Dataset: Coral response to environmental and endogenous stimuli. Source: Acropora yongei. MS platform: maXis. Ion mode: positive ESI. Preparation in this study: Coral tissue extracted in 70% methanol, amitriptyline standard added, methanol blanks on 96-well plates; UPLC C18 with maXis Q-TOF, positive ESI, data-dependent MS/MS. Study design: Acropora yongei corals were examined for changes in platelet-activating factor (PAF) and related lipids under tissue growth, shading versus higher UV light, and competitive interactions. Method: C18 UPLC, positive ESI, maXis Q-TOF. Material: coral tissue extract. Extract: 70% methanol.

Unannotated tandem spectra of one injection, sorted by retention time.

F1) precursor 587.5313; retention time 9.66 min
strong (>30%): 123.042 158.964 200.962 226.950 227.954 299.108 336.931 380.914 472.926 540.868

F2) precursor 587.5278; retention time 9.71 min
strong (>30%): 200.945 200.968 226.950 244.923 245.936 261.138 265.962 325.131 429.341 554.369

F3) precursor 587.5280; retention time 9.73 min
strong (>30%): 135.008 197.982 216.937 226.955 228.973 305.127 362.934 365.913 546.366 584.378

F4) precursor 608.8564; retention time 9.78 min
strong (>30%): 200.952 336.927
medium (5-30%): 135.012 226.950 265.963 269.870 296.939 338.938 391.331 393.305

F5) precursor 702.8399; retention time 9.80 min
strong (>30%): 226.951 362.926
medium (5-30%): 158.965 227.954 228.956 294.937 425.211 430.914 498.900 654.980

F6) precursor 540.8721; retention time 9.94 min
strong (>30%): 158.964 200.951
medium (5-30%): 129.988 201.953 226.953 281.127 307.251 336.924 339.163 473.250

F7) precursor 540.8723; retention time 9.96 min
strong (>30%): 200.950 226.951
medium (5-30%): 129.990 158.963 174.938 253.077 273.178 295.152 336.933 378.903

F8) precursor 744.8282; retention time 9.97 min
strong (>30%): 200.952 336.926 404.914
medium (5-30%): 184.072 226.949 253.143 362.926 430.920 472.891 613.529

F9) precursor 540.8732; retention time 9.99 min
strong (>30%): 200.951 226.946
medium (5-30%): 90.978 135.001 149.059 158.967 201.945 268.939 294.930 516.412

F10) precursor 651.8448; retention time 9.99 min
strong (>30%): 226.951 243.938
medium (5-30%): 129.986 242.930 244.988 310.921 336.927 378.909 446.898 540.872

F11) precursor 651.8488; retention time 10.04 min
strong (>30%): 200.953 226.950 242.927 265.967
medium (5-30%): 158.963 195.062 221.972 243.946 336.939 473.211

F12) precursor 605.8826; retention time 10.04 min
strong (>30%): 200.953
medium (5-30%): 129.990 158.963 226.950 265.962 276.978 336.777 336.922 336.949 430.938

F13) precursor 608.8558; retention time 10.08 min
strong (>30%): 200.949 265.964 336.926
medium (5-30%): 198.975 249.151 268.950 338.950 362.930 385.221 606.893

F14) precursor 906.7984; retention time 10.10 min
strong (>30%): 226.952 362.924 430.913 566.891
medium (5-30%): 158.962 294.935 362.965 498.898 635.416 641.369

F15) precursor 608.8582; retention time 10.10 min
strong (>30%): 200.954
medium (5-30%): 129.986 194.112 197.979 226.950 283.263 336.923 349.268 387.251 516.909

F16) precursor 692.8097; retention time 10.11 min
strong (>30%): 200.954 226.952
medium (5-30%): 265.967 276.938 336.932 550.849 610.762 610.866 643.872 689.527

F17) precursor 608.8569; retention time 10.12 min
strong (>30%): 200.952
medium (5-30%): 107.967 174.936 225.072 226.951 227.960 266.985 268.858 335.978 336.931

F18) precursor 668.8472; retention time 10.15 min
strong (>30%): 135.002 226.951 294.940 326.897 362.927 404.919 430.912
medium (5-30%): 158.962 363.944 566.910

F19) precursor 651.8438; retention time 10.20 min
strong (>30%): 200.952 226.951
medium (5-30%): 95.986 158.965 243.005 243.941 265.959 294.936 295.936 310.922

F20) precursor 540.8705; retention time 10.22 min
strong (>30%): 200.952
medium (5-30%): 174.952 184.887 197.985 237.110 254.061 265.956 291.952 336.926 336.958

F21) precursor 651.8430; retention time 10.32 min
strong (>30%): 226.951 242.920 243.938
medium (5-30%): 158.965 200.944 362.937 378.884 465.239 472.928 545.397

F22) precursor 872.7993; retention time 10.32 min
strong (>30%): 226.952 362.925
medium (5-30%): 227.950 294.936 364.933 430.913 566.900 634.881 666.847 770.884

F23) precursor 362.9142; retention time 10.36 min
strong (>30%): 90.978 158.963
medium (5-30%): 111.087 220.915 226.949 230.064 232.063 235.054 242.060 361.272

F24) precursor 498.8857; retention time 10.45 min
strong (>30%): 158.964 226.951
medium (5-30%): 129.988 159.971 226.988 230.926 294.950 299.119 391.281 464.276

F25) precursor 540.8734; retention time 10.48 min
strong (>30%): 129.987 200.954
medium (5-30%): 158.963 175.028 226.954 243.953 265.952 310.929 386.164 430.914

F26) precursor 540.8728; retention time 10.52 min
strong (>30%): 200.951
medium (5-30%): 129.989 135.003 158.960 185.100 202.998 262.191 270.983 288.155 501.373

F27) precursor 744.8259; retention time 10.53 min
strong (>30%): 200.950 226.950 336.926 404.907 430.919 469.920 472.902 474.947 540.898 608.879

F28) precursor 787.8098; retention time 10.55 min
strong (>30%): 158.964 226.952 362.928 379.918 447.909
medium (5-30%): 242.922 265.953 378.902 472.910 737.913

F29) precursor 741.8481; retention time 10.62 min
strong (>30%): 158.962 200.949 226.952 265.958 336.923 404.915 472.905
medium (5-30%): 211.031 362.921 515.897

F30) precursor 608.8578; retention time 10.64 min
strong (>30%): 200.950 226.949
medium (5-30%): 129.984 158.964 197.971 265.958 268.847 298.920 362.934 406.304

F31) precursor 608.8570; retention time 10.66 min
strong (>30%): 200.952 226.951 336.927 404.918
medium (5-30%): 135.001 225.016 265.965 294.932 362.957 472.909

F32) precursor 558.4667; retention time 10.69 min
strong (>30%): 153.980 158.964 171.971 216.921 218.919 226.951 298.914 302.247 413.275
medium (5-30%): 200.952

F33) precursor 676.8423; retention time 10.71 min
strong (>30%): 200.953 226.953 336.929 404.918 472.904
medium (5-30%): 265.964 337.937 362.924 401.940 647.918

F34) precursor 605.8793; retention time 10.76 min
strong (>30%): 129.989 200.953 226.953 265.962
medium (5-30%): 106.951 211.084 336.931 366.907 430.912 489.319

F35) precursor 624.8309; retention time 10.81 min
strong (>30%): 158.963 226.951
medium (5-30%): 200.953 200.985 216.929 232.935 336.917 344.181 362.928 366.911

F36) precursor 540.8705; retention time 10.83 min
strong (>30%): 200.952
medium (5-30%): 158.960 197.986 226.953 227.023 243.945 309.169 341.083 473.355 481.748

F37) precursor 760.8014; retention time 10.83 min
strong (>30%): 216.926 226.951
medium (5-30%): 200.959 242.927 354.896 362.934 393.299 420.881 472.905 570.863

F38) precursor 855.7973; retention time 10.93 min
strong (>30%): 226.951 362.930 447.897 515.891
medium (5-30%): 158.960 311.926 336.923 430.915 446.899 498.893

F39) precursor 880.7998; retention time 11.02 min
strong (>30%): 226.950 498.899
medium (5-30%): 314.074 362.929 364.924 404.900 430.915 469.919 540.886 605.884

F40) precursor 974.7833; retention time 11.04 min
strong (>30%): 226.949 362.921 430.909 498.898 566.885 634.866 702.851
medium (5-30%): 198.962 294.940 839.840

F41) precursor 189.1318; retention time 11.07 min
strong (>30%): 134.097 149.120
medium (5-30%): 121.089 135.101 150.123 158.099 174.133 175.082 175.119 189.133

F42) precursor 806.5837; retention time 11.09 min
strong (>30%): 226.950 265.961 362.926 430.909
medium (5-30%): 294.936 333.946 447.843 498.894 504.955 514.882

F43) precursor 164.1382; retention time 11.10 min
strong (>30%): 134.096 135.103
medium (5-30%): 93.072 120.081 121.085 122.092 136.110 148.110 149.120 164.141

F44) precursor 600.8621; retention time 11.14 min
strong (>30%): 158.961 226.950 362.917 430.914
medium (5-30%): 228.951 394.883 469.916 498.901 504.857 598.599

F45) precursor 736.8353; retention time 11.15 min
strong (>30%): 226.950 362.921 430.915
medium (5-30%): 158.963 243.926 393.312 566.892 568.901 598.846 704.890

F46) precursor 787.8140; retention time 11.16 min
strong (>30%): 226.950 242.924 294.939 378.909 446.893
medium (5-30%): 379.916 430.905 460.879 498.898 785.771

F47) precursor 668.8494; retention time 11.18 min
strong (>30%): 226.949 362.926 430.907
medium (5-30%): 106.955 226.997 227.958 294.931 298.982 431.927 498.892

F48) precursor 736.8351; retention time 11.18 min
strong (>30%): 226.951 430.906
medium (5-30%): 158.960 268.944 362.924 566.882 670.462 702.807 702.875 703.847

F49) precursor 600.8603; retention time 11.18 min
strong (>30%): 226.949 362.926
medium (5-30%): 200.952 289.150 294.940 326.897 391.896 430.909 498.903 578.328

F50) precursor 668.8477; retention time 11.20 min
strong (>30%): 226.950 362.924 430.907 498.905
medium (5-30%): 129.986 200.953 326.897 363.925 464.865 566.887

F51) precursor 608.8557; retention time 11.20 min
strong (>30%): 200.949 226.949 336.924
medium (5-30%): 243.941 265.964 294.926 338.930 366.913 401.940 430.906

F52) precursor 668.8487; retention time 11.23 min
strong (>30%): 158.965 226.950 362.927 430.910
medium (5-30%): 227.960 261.920 271.003 462.878 566.891 634.876

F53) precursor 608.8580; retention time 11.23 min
strong (>30%): 200.953 226.954 265.963 336.928
medium (5-30%): 129.986 197.966 216.925 226.993 337.099 355.053

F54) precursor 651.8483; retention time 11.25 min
strong (>30%): 175.972 200.974 226.976 243.962
medium (5-30%): 153.062 216.951 265.991 310.954 430.957 527.969

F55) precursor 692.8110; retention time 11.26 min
strong (>30%): 200.976 216.949 226.975
medium (5-30%): 158.981 218.945 281.969 352.922 393.297 502.934 689.591

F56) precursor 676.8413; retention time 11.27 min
strong (>30%): 200.976 226.977 336.964 404.960
medium (5-30%): 265.995 362.966 401.974 430.956 469.983 472.956

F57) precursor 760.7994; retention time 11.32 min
strong (>30%): 158.964 226.948 352.899
medium (5-30%): 216.921 302.987 362.938 393.296 404.927 422.880 540.901

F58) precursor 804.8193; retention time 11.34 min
strong (>30%): 226.951 362.927
medium (5-30%): 294.936 430.914 472.910 498.904 530.857 566.874 598.881 634.905

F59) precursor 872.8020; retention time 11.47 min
strong (>30%): 226.950 362.926 431.920 498.900 838.842
medium (5-30%): 227.954 382.304 566.889 634.870 702.861

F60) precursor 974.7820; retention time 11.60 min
strong (>30%): 226.954 362.930 430.916 498.907 566.890 634.877 702.872
medium (5-30%): 158.969 431.921 770.848

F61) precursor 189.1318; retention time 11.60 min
strong (>30%): 134.097
medium (5-30%): 119.077 132.079 135.096 136.095 144.080 146.097 149.121 159.090 171.091

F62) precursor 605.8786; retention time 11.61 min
strong (>30%): 197.981 200.953 226.950 265.964
medium (5-30%): 129.988 264.928 336.933 366.901 378.918 602.937

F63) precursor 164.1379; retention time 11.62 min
strong (>30%): 120.082 134.098 135.105 148.111 149.122
medium (5-30%): 106.066 121.088 136.107 147.085 150.123

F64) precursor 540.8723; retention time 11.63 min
strong (>30%): 200.955 226.954 243.950
medium (5-30%): 135.002 200.981 265.965 270.985 336.929 338.941 538.452

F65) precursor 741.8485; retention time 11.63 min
strong (>30%): 158.964 200.954 226.950 265.961 336.924
medium (5-30%): 268.939 294.940 362.927 404.911 498.893

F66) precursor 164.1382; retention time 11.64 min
strong (>30%): 134.096 135.104 164.141
medium (5-30%): 106.064 120.082 136.107 147.102 148.111 149.121 150.122

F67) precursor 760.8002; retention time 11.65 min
strong (>30%): 226.951 430.915
medium (5-30%): 158.961 216.923 286.919 352.897 404.903 418.934 502.879 570.878

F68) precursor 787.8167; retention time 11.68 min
strong (>30%): 226.951 242.925 362.925 379.925 430.912 447.901
medium (5-30%): 263.119 401.949 446.897 566.895

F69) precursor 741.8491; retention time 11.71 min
strong (>30%): 200.954 226.953 265.964 294.939 336.932 401.931 404.919
medium (5-30%): 158.962 362.933 430.922

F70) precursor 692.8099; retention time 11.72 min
strong (>30%): 216.922 226.950
medium (5-30%): 158.965 265.966 336.929 352.899 354.902 362.923 389.756 420.887

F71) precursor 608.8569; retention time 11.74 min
strong (>30%): 158.962 200.950 265.960 336.927 430.904
medium (5-30%): 226.955 249.173 430.927 543.513 606.702

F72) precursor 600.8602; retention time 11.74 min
strong (>30%): 226.950
medium (5-30%): 109.880 158.966 160.962 200.951 265.965 331.180 362.927 402.061 430.916

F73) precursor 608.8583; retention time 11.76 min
strong (>30%): 158.961 200.952 226.951 265.962
medium (5-30%): 197.968 228.964 243.954 270.974 281.147 542.330

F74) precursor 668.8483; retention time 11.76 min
strong (>30%): 226.951 362.923 430.915 566.888
medium (5-30%): 158.960 198.980 364.934 394.870 499.913 634.863

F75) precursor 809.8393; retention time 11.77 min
strong (>30%): 150.128 226.953
medium (5-30%): 135.106 151.133 158.962 265.960 362.922 401.940 430.908 498.898

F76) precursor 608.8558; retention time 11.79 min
strong (>30%): 200.955 226.950 265.963 336.928 338.928 401.936 404.917 447.898
medium (5-30%): 158.963 472.898

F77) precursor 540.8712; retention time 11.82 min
strong (>30%): 200.951
medium (5-30%): 129.987 132.988 135.001 158.967 198.984 226.952 265.957 291.160 336.935

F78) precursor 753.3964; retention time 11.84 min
strong (>30%): 226.949 685.437 686.437
medium (5-30%): 158.968 242.925 336.931 362.933 687.434 709.392 712.368

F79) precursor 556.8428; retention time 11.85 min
strong (>30%): 129.985 158.967 200.951 216.922 218.919 226.951 298.914 368.908 515.288 524.855

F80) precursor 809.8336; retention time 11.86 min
strong (>30%): 150.128
medium (5-30%): 135.105 151.132 200.949 226.953 265.960 336.925 404.914 430.917 539.092

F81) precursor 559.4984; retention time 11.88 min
strong (>30%): 90.980 123.042 129.990 158.965 210.005 216.924 226.953 281.929 292.206 534.344

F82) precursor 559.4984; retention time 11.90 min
strong (>30%): 120.984 158.965 200.952 216.918 217.083 218.925 226.948 312.780 359.001 557.318

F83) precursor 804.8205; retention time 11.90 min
strong (>30%): 226.951 362.927 430.906 498.902
medium (5-30%): 158.963 227.958 294.937 363.925 566.888 702.872

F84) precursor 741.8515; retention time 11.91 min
strong (>30%): 226.951 265.960 336.923 402.944 514.883
medium (5-30%): 200.954 294.936 362.927 404.909 651.870

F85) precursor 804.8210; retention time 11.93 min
strong (>30%): 226.953 362.929 430.909
medium (5-30%): 227.955 294.942 498.906 566.894 600.889 702.878 770.854

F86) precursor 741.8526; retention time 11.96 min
strong (>30%): 200.951 226.952 265.961 336.930 362.924
medium (5-30%): 174.949 242.933 401.932 450.359 625.876

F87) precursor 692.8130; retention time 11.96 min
strong (>30%): 200.954 216.922 226.952 559.516
medium (5-30%): 270.980 294.938 362.926 404.917 491.118 540.886

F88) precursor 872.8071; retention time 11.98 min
strong (>30%): 226.951 362.920 430.916 498.899
medium (5-30%): 158.963 227.953 362.952 409.296 566.896 838.826

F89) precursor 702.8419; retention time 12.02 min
strong (>30%): 226.950 362.925 430.915
medium (5-30%): 158.962 294.942 295.941 431.912 498.901 499.907 566.889

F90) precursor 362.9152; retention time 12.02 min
strong (>30%): 158.965 226.951 230.057
medium (5-30%): 90.978 148.113 160.965 228.055 231.069 232.059 240.059

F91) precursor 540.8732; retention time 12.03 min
strong (>30%): 135.003 200.952 226.950
medium (5-30%): 147.080 158.964 197.974 198.978 242.933 265.969 282.282

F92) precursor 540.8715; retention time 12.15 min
strong (>30%): 158.968 200.952
medium (5-30%): 197.983 199.981 203.026 226.951 270.981 474.306 538.619 539.363

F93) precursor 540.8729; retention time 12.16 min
strong (>30%): 158.965 200.952
medium (5-30%): 129.986 135.001 200.891 226.951 243.933 247.063 270.972 393.314

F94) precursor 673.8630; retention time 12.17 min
strong (>30%): 200.952 226.951 265.964 336.926
medium (5-30%): 129.989 158.966 201.953 362.925 385.894 404.919

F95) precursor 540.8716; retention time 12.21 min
strong (>30%): 200.952 226.951
medium (5-30%): 108.949 129.984 199.981 228.969 270.972 309.984 336.932 475.285

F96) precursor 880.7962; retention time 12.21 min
strong (>30%): 226.950 430.910 744.869
medium (5-30%): 217.103 362.922 540.887 566.892 605.898 608.874 676.861

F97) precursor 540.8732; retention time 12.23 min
strong (>30%): 135.004 158.965 200.952 226.951
medium (5-30%): 129.988 198.953 240.970 243.938 336.923 362.919

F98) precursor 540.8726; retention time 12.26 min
strong (>30%): 200.950 243.941
medium (5-30%): 129.985 133.994 135.004 158.963 197.973 226.949 265.996 337.145

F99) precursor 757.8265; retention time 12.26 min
strong (>30%): 226.949 362.924 420.885 556.869 608.885
medium (5-30%): 158.966 259.955 430.908 498.893 540.891

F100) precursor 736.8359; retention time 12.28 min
strong (>30%): 226.949 362.924 430.913 634.895
medium (5-30%): 294.940 363.926 380.924 498.897 624.983 702.868
